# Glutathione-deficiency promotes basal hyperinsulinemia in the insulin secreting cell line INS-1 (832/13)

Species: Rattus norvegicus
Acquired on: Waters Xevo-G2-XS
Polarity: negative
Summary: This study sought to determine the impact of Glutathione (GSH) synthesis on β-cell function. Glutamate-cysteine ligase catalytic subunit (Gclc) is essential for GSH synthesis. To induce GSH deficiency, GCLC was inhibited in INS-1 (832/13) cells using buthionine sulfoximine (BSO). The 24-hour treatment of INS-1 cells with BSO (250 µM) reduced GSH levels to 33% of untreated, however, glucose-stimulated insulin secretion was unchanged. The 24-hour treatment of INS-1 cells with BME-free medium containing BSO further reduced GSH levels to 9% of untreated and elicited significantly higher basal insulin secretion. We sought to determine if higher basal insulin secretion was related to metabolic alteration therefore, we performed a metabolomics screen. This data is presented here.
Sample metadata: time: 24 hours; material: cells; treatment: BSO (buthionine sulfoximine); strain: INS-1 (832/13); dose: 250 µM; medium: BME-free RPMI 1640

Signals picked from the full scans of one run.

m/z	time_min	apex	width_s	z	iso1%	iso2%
129.018	5.62	5.6e3	4	-	-	-
336.090	5.63	1.8e4	3	1	15	-
327.095	5.63	1.4e4	3	1	13	-
177.040	5.63	3.5e4	4	1	10	-
195.303	5.63	3.3e4	3	-	-	-
156.026	5.64	2.2e4	4	-	-	-
215.065	5.64	1.9e4	3	-	-	-
165.040	5.65	2.3e4	3	-	-	-
171.038	5.65	2.2e4	3	-	-	-
162.029	5.65	2.0e4	6	1	12	-
74.023	5.65	1.2e4	3	-	-	-
154.946	5.65	1.3e4	7	-	-	-
232.925	5.65	1.0e4	8	-	-	-
443.186	5.65	8.0e3	3	1	29	-
172.957	5.66	2.3e4	7	-	-	-
237.245	5.66	1.2e4	6	-	-	-
357.139	5.66	1.0e4	2	1	15	-
360.107	5.66	7.9e3	3	-	-	-
198.087	5.67	2.1e4	2	1	11	-
301.075	5.67	1.6e4	2	-	-	-
237.248	5.67	1.1e4	5	-	-	-
476.177	5.67	1.1e4	2	1	27	10
154.097	5.67	7.5e3	2	-	-	-
434.137	5.67	7.0e3	3	1	24	-
363.098	5.67	5.2e3	3	-	-	-
525.145	5.67	7.6e3	3	1	22	13
346.161	5.68	2.8e4	5	1	16	-
419.183	5.69	4.7e4	3	1	15	3
130.086	5.69	9.5e3	34	-	-	-
418.187	5.69	9.6e3	3	-	-	-
387.108	5.70	2.6e4	3	1	16	8
232.922	5.70	8.2e3	2	-	-	-
242.079	5.70	4.8e4	3	1	8	-
196.993	5.70	6.5e3	4	-	-	-
343.082	5.71	4.4e4	2	-	-	-
447.208	5.71	1.4e4	2	1	20	-
460.166	5.73	8.6e3	2	-	-	-
587.173	5.73	5.9e3	5	1	22	-
601.189	5.73	5.4e3	4	1	26	-
546.141	5.73	3.3e4	4	1	18	10
